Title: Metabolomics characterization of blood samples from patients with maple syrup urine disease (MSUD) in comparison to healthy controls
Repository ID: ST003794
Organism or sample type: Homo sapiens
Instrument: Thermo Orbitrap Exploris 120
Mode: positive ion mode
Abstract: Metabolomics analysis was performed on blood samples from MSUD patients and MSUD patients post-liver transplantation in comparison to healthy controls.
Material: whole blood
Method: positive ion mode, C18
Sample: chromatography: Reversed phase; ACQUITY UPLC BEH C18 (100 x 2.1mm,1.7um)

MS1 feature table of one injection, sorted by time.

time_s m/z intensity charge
27 168.9635 7.2e6 -
27 274.0419 6.9e6 -
27 212.8514 6.3e6 -
27 311.9977 5.0e6 -
27 178.0584 4.7e6 -
27 264.8439 4.5e6 -
27 238.8620 3.9e6 -
27 234.8934 3.8e6 -
27 348.0785 3.3e6 -
27 198.8757 3.2e6 -
27 238.8412 2.8e6 -
27 254.8359 2.8e6 -
27 222.8674 2.8e6 -
27 184.9373 2.6e6 -
27 290.0158 2.6e6 -
27 116.8909 2.2e6 -
27 266.8415 2.2e6 -
27 79.9901 2.1e6 -
27 224.8645 2.1e6 -
27 218.9193 2.0e6 -
27 312.7943 2.0e6 -
27 223.9457 1.7e6 -
27 120.0032 1.7e6 -
27 314.7913 1.5e6 -
27 246.0088 1.4e6 -
27 222.8881 1.3e6 -
27 256.8332 1.3e6 -
27 135.9770 1.2e6 -
27 270.8096 1.2e6 -
27 298.8176 1.2e6 -
27 240.8593 1.2e6 -
27 214.8496 1.1e6 -
27 207.9719 1.0e6 -
27 171.1489 1.6e7 1
27 80.9483 1.1e7 -
27 245.2330 9.2e6 1
27 192.9983 8.7e6 -
27 100.0760 5.2e6 -
27 150.0135 4.7e6 -
27 133.0605 4.7e6 -
